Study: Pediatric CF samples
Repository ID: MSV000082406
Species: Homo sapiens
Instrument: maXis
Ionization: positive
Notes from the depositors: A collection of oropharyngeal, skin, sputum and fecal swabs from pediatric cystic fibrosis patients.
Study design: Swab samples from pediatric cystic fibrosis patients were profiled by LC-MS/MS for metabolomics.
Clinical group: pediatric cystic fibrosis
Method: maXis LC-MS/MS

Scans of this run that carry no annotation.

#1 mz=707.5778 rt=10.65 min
strong (>30%): 365.134 707.576
medium (5-30%): 245.101 309.280 310.278 311.287 312.293 337.116 365.093 366.141 397.375 417.220 639.460 704.530 705.487 705.570
weak (<5%): 87.041 165.087 201.158 253.215 457.318 692.628

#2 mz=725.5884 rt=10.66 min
strong (>30%): 725.590
medium (5-30%): 283.258 284.268 285.270
weak (<5%): 151.113 183.208 205.159 233.171 241.176 278.176 337.106 400.264 437.268 447.292 467.281 469.319 470.309 513.027 721.549 722.987 723.567 723.605

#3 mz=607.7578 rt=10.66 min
strong (>30%): 115.072 117.086 175.130 233.174 389.250 447.293 505.336
medium (5-30%): 228.200 244.165 337.097 409.264 429.280 438.289 445.281 496.830 503.314 506.326 561.344 564.379 603.413 605.423 605.471

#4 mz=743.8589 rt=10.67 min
strong (>30%): 309.276
medium (5-30%): 115.069 117.088 157.116 175.131 186.123 197.107 233.171 235.160 291.212 310.285 337.099 389.250 447.290 467.299 467.807 506.336 525.849 621.425 679.458 740.538 741.553

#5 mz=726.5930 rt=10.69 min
strong (>30%): 726.591
medium (5-30%): 285.271 365.134 657.443 723.507 723.564 724.575
weak (<5%): 163.074 175.131 177.016 179.113 229.184 233.166 255.087 283.256 387.257 411.361 467.804 571.418 611.919 680.478 724.644

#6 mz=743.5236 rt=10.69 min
strong (>30%): 157.120 175.131 309.276 741.576
medium (5-30%): 87.040 117.095 233.174 247.826 291.218 302.201 310.279 337.101 389.251 447.285 476.336 496.838 505.335 506.338 621.408 679.455 737.495 738.495

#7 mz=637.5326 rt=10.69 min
strong (>30%): 199.165 337.104 637.533
medium (5-30%): 133.097 137.089 149.056 175.111 200.169 209.117 240.147 269.217 291.231 325.196 338.105 355.343 363.188 382.191 387.250 524.329 634.519 635.443 635.527

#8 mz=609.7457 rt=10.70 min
strong (>30%): 389.248 505.332 563.375 609.741
medium (5-30%): 115.072 117.085 175.133 215.138 233.172 291.218 313.198 337.108 342.215 371.741 380.235 429.277 438.285 447.295 506.332 564.386 607.453 607.493

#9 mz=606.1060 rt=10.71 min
strong (>30%): 115.071 117.085 175.128 186.121 380.243 389.251 447.292 505.335 563.371 603.438
medium (5-30%): 157.120 173.110 215.145 233.171 313.197 331.204 371.237 387.233 409.279 409.766 467.302 564.378

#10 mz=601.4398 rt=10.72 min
strong (>30%): 317.170
medium (5-30%): 315.156 318.171 598.462 601.447
weak (<5%): 108.080 115.068 117.090 173.128 283.265 316.160 319.178 343.229 345.202 347.217 351.221 365.134 445.276 467.303 506.336 599.423 599.459

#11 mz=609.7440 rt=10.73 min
strong (>30%): 117.088 175.130 331.210 389.247 447.294 448.291 505.331 563.376 609.745
medium (5-30%): 99.079 157.102 157.119 186.119 255.150 291.213 313.198 342.218 380.245 445.273 496.320 554.369 607.478

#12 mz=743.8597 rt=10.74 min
strong (>30%): 117.087 175.128 309.277
medium (5-30%): 99.079 157.121 233.174 310.280 349.254 389.248 447.293 505.341 544.504 545.512 562.517 563.372 563.521 564.377 621.420 679.458 724.573 737.496 741.580

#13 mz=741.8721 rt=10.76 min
strong (>30%): 117.087 175.130 233.171 262.253 544.508 562.519 724.572 725.571
medium (5-30%): 115.072 157.122 206.137 280.264 309.276 447.303 505.338 545.512 546.519 563.377 563.523 679.460 737.498 738.519

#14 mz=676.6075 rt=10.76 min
strong (>30%): 283.260 365.134
medium (5-30%): 284.264 337.104 366.134
weak (<5%): 143.076 222.226 235.193 243.106 285.263 307.261 338.105 392.218 421.353 459.325 584.896 610.079 637.375 641.425 657.502 673.505 674.489

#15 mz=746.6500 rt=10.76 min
strong (>30%): 309.276
medium (5-30%): 262.249 263.252 310.280 311.290 389.257 409.269 545.514 563.518 743.510 744.839 746.646
weak (<5%): 117.089 133.086 264.255 438.300 438.790 546.509 563.375 583.393 679.462 744.561

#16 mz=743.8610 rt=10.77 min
strong (>30%): 262.253 309.277 544.506 545.510 562.518 563.520 724.575 725.576
medium (5-30%): 117.087 175.130 215.142 233.172 310.281 389.250 409.762 447.293 505.335 532.507 546.523 679.454 737.501 741.580

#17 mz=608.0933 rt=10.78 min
strong (>30%): 175.128 186.120 233.172 244.160 291.213 389.251 447.296 448.292 505.332 563.373
medium (5-30%): 115.072 117.088 215.145 331.213 371.240 380.244 409.269 438.289 445.272 503.321 561.355 605.435

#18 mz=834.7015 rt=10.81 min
strong (>30%): 309.276 764.564
medium (5-30%): 101.092 111.076 133.082 175.129 249.235 265.162 283.270 310.282 311.285 430.332 447.296 634.586 652.587 765.572 766.568 786.543 830.590 831.578 832.595 834.706

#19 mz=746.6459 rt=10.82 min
strong (>30%): 309.276
medium (5-30%): 262.249 263.251 310.279 311.289 744.842 746.641
weak (<5%): 175.130 280.259 389.249 409.255 429.336 447.282 467.304 467.814 496.342 496.831 545.524 554.860 563.518 583.898 680.465

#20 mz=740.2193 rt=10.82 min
strong (>30%): 117.087 175.130 233.172 262.252 389.248 505.331 544.511 562.515 724.570
medium (5-30%): 157.119 291.213 438.278 447.287 467.304 545.514 563.375 563.512 621.419 679.467 680.459 725.577 737.495

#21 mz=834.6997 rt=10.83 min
strong (>30%): 309.277 764.572
medium (5-30%): 175.127 227.127 227.196 310.281 336.294 505.342 527.418 549.423 629.453 652.579 765.561 830.585 831.581 832.590 832.675 834.698
weak (<5%): 195.144 311.290 489.413 490.392

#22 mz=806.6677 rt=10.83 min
strong (>30%): 283.261 307.258 308.260 323.255
medium (5-30%): 227.199 244.164 245.220 255.233 284.269 289.252 309.278 311.286 319.227 327.198 365.130 489.399 803.210 803.355 803.574 803.884 804.353 804.642

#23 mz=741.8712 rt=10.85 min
strong (>30%): 117.087 157.117 175.128 186.121 233.171 244.163 262.249 291.211 309.278 447.291 505.333 544.505 545.515 562.520 563.373 563.516 621.415 724.572 739.563
medium (5-30%): 409.259 679.455 725.579

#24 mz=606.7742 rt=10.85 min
strong (>30%): 117.085 157.117 175.133 186.120 233.172 273.181 320.183 331.209 371.242 389.252 438.289 447.291 467.307 505.332 506.332 563.376 603.451 604.459
medium (5-30%): 197.110 211.091 228.819 409.261

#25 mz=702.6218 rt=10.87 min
strong (>30%): 309.276
medium (5-30%): 310.279 311.291
weak (<5%): 223.106 271.198 283.258 309.355 312.261 365.138 387.235 389.244 401.230 417.208 418.216 419.233 429.327 467.307 643.429 644.430 699.497 699.561 700.548

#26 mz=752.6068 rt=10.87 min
strong (>30%): 752.610
medium (5-30%): 227.198 310.280 311.292 749.589
weak (<5%): 115.095 131.078 133.083 133.107 159.118 163.075 191.079 269.222 297.284 309.272 312.278 337.100 406.352 471.300 475.304 749.948 750.878

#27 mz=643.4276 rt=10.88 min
strong (>30%): 643.431
medium (5-30%): 163.074 209.083 233.074 253.066 337.100 369.232 385.232 411.355 641.478
weak (<5%): 121.095 123.076 124.085 137.093 169.105 227.158 283.267 365.132 371.230 371.259 387.260 640.536

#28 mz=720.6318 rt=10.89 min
strong (>30%): 283.260
medium (5-30%): 284.262 307.259 720.635
weak (<5%): 117.087 119.080 133.082 141.155 183.209 227.196 239.143 285.270 308.265 468.813 717.426 718.502 718.589

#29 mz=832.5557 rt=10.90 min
strong (>30%): 309.275 764.562 765.565
medium (5-30%): 295.119 310.282 487.370 630.455 763.591 766.562 786.540 828.558 829.560 829.627 830.577
weak (<5%): 133.117 186.124 260.234 352.888 483.359 652.593 700.487 767.568

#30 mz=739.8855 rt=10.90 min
strong (>30%): 175.130 233.171 262.250 544.507 562.515 724.574 725.571
medium (5-30%): 115.072 117.087 157.117 186.121 280.257 291.215 447.290 532.508 545.506 546.518 563.373 563.521 621.415 679.455 737.504

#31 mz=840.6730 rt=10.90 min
strong (>30%): 227.197
medium (5-30%): 117.087 133.085 183.208 186.125 211.144 228.201 229.202 283.267 291.218 313.269 359.298 408.241 447.286 467.805 506.331 527.401 737.512 837.602 837.668 838.608 840.668

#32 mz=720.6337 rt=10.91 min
strong (>30%): 283.261
medium (5-30%): 284.265 307.262
weak (<5%): 111.110 133.083 177.106 179.178 183.213 227.197 245.224 269.241 285.270 308.264 338.101 461.351 717.491 717.549 718.532 718.601 720.625

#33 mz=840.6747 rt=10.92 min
strong (>30%): 227.197 840.671
medium (5-30%): 115.072 157.121 173.129 175.127 177.111 228.211 233.173 243.134 283.262 365.137 366.137 395.291 438.283 496.335 527.404 621.427 783.590 836.615 837.625 838.627

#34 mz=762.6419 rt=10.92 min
strong (>30%): 283.261 307.260
medium (5-30%): 284.265 308.271 323.254 337.102
weak (<5%): 95.080 177.109 183.208 209.145 227.198 233.075 283.177 309.276 316.293 324.262 327.279 338.105 339.352 351.212 445.226 760.560

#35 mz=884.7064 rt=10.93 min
strong (>30%): 227.196 884.697
medium (5-30%): 107.086 117.086 133.083 161.114 175.141 183.209 214.139 228.202 233.174 258.173 359.272 365.131 476.327 545.425 599.480 621.424 644.490 679.469 881.614
weak (<5%): 881.667

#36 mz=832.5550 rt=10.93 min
strong (>30%): 309.278 764.574 765.571 830.571
medium (5-30%): 89.054 123.112 247.249 345.229 353.211 451.205 594.757 634.589 652.587 653.596 674.364 766.588 767.580 770.561 786.543 828.575 829.552 829.646

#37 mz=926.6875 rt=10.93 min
strong (>30%): 115.071 117.087 175.134 185.113 186.120 215.146 233.171 273.188 291.215 299.734 505.327 621.422 795.548 926.691
medium (5-30%): 157.121 244.162 271.206 563.379 679.455 922.996 923.710 924.691

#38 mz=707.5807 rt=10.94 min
strong (>30%): 365.135 707.581
medium (5-30%): 309.278 310.282 311.290 366.143 705.535
weak (<5%): 99.078 99.122 127.034 165.088 167.094 212.135 283.260 312.296 313.303 367.150 411.390 447.336 643.441 704.544 705.479

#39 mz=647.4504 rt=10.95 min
strong (>30%): 337.102
medium (5-30%): 213.073 283.263 645.464 647.447
weak (<5%): 182.088 186.082 213.155 235.085 255.081 265.145 297.279 311.290 338.114 354.198 411.362 535.333 536.333 537.339 554.865 644.470 644.535

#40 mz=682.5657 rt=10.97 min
strong (>30%): 337.103 365.133 366.138 682.566
medium (5-30%): 338.108 367.138 401.230 679.551 680.552
weak (<5%): 109.097 243.090 267.120 280.265 284.266 317.164 339.114 343.229 345.238 411.295 427.213 679.475 679.696

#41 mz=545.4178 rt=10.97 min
strong (>30%): 233.112 545.419
medium (5-30%): 87.970 95.083 113.056 159.115 199.168 207.175 229.210 234.123 261.141 263.158 264.159 337.103 337.135 367.352 420.370 485.349 542.663 543.326 543.400 543.567

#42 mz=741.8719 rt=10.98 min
strong (>30%): 117.086 157.119 175.130 233.170 262.251 269.099 389.247 447.291 505.333 544.506 562.517 724.574
medium (5-30%): 99.077 115.070 186.120 273.182 291.216 308.148 467.307 496.326 679.456 737.501

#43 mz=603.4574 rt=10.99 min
strong (>30%): 319.186 603.460
medium (5-30%): 261.106 317.167 320.191 365.135 601.438
weak (<5%): 115.071 135.112 143.081 153.104 192.144 243.095 263.119 305.173 317.251 318.171 337.097 345.203 412.364 444.354 447.282

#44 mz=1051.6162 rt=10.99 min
strong (>30%): 1049.594 1051.618
medium (5-30%): 454.032 640.227
weak (<5%): 189.122 189.162 381.042 430.275 453.023 453.074 469.281 558.356 583.161 641.234 643.216 695.279 696.289 758.530 770.371 922.538 995.542 1049.753

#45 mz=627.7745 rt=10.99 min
strong (>30%): 117.089 175.130 233.172 325.194 380.242 389.252 447.287 505.328 561.359 563.377 603.400 622.422
medium (5-30%): 157.120 279.189 314.202 331.206 351.219 387.229 553.366 564.372 621.420 625.491

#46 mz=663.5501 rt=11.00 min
strong (>30%): 663.549
medium (5-30%): 227.197 233.073 310.272 311.287 312.296 325.195 327.228 365.144 595.392 660.511 661.452 661.491
weak (<5%): 90.973 139.113 169.073 227.130 284.264 294.236 300.350 323.141 660.591

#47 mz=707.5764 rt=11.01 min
strong (>30%): 365.134 707.574
medium (5-30%): 227.199 309.275 310.281 311.289 366.133 704.509
weak (<5%): 125.092 133.081 154.090 175.143 178.102 221.135 233.004 312.295 365.229 419.240 632.480 703.537 705.516 706.019

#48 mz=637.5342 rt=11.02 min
strong (>30%): 637.532
medium (5-30%): 325.195 337.100 635.526
weak (<5%): 108.097 119.084 137.091 155.106 158.959 195.160 240.267 245.111 249.141 269.139 278.248 284.260 285.277 307.255 322.294 326.198 385.226 634.540

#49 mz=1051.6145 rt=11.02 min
strong (>30%): 1051.612
medium (5-30%): 584.162 1049.591
weak (<5%): 211.055 229.899 233.175 294.931 305.061 338.252 369.232 383.208 391.100 453.026 509.081 639.223 669.432 696.277 779.384 783.594 827.445 831.309 1047.798

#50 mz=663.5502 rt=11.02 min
strong (>30%): 663.548
medium (5-30%): 227.195 311.291 312.295 337.103 365.129 403.248 660.475 661.467
weak (<5%): 105.063 139.068 167.096 227.131 303.192 309.277 310.277 320.187 325.206 363.247 377.222 384.287 493.260

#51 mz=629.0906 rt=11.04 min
strong (>30%): 117.088 233.170 283.260 371.240 389.243 447.291 629.088
medium (5-30%): 186.119 215.158 313.194 331.207 380.238 409.266 438.289 503.317 505.332 506.331 525.344 563.369 621.406 622.420 627.486

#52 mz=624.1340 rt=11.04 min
strong (>30%): 115.070 117.087 157.119 175.128 233.170 291.211 313.197 331.205 389.246 447.287 448.292 467.304 505.334 563.374 621.421
medium (5-30%): 99.077 108.084 118.092 302.707 467.812 503.315 621.524

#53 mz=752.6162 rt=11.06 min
strong (>30%): 227.197 752.611
medium (5-30%): 89.054 228.201 750.602
weak (<5%): 111.109 183.209 187.143 256.231 271.225 311.284 312.290 360.259 409.260 411.359 411.377 617.478 695.455 703.529 735.519 748.515 749.577

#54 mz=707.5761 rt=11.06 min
strong (>30%): 365.133 707.577
medium (5-30%): 227.197 310.276 311.289 366.134
weak (<5%): 84.039 131.069 228.199 255.239 303.236 309.280 312.290 324.248 367.134 453.295 502.479 503.335 512.661 704.513 704.628 705.516

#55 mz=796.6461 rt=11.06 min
strong (>30%): 227.198 796.641
medium (5-30%): 117.085 175.130 228.200 233.174 283.259 794.592
weak (<5%): 115.073 118.086 177.104 186.114 227.148 229.204 309.271 310.278 444.832 447.293 505.332 621.423 738.498 793.665

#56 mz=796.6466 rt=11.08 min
strong (>30%): 227.197
medium (5-30%): 175.129 228.200 621.421 796.649
weak (<5%): 115.070 117.089 137.093 157.111 227.243 233.171 244.163 271.226 283.268 309.274 311.287 447.307 481.349 505.336 563.372 599.425 679.450

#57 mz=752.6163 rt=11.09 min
strong (>30%): 227.198 752.611
medium (5-30%): 183.209 228.199 311.289 749.568
weak (<5%): 127.145 177.112 227.263 255.231 262.248 271.262 283.272 309.192 310.280 553.376 687.002 749.501 749.665 750.155 750.507 750.681

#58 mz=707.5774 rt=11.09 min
strong (>30%): 227.196 365.134 707.576
medium (5-30%): 228.196 309.276 310.282 311.287 366.141
weak (<5%): 127.070 133.082 227.235 243.100 312.295 337.101 395.258 413.278 493.656 509.375 513.403 646.457 687.531 704.544

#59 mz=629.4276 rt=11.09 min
strong (>30%): 117.087 283.260 389.250 447.290 563.370 621.416 629.430
medium (5-30%): 175.131 186.121 233.170 291.215 307.258 380.246 409.264 438.288 445.279 467.308 505.329 506.338 564.373 622.415 627.462

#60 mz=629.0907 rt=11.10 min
strong (>30%): 283.260 389.250 447.288 505.331 621.413 629.090
medium (5-30%): 117.087 175.129 186.119 215.141 233.170 244.163 273.180 291.215 307.260 331.207 371.234 429.287 448.289 563.377 564.379 622.417

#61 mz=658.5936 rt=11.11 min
strong (>30%): 309.273 311.295
medium (5-30%): 109.093 128.111 133.081 151.111 179.063 225.072 291.291 310.279 345.239 346.237 385.234 389.236 401.231 403.243 437.216 574.444 654.956 655.523 656.524 658.601

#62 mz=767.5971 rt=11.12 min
strong (>30%): 283.261 764.559 765.587 767.594
medium (5-30%): 105.063 133.083 151.107 177.112 179.183 239.167 254.196 267.160 284.260 307.262 335.221 469.236 629.447 745.527 764.652 764.693 765.469 765.672

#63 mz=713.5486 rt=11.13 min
strong (>30%): 713.554
medium (5-30%): 127.142 132.088 151.108 165.159 177.123 227.196 228.200 262.252 323.252 645.444 709.578 710.578 711.507 711.561 711.606
weak (<5%): 169.115 233.072 265.224 315.207 403.241 710.798
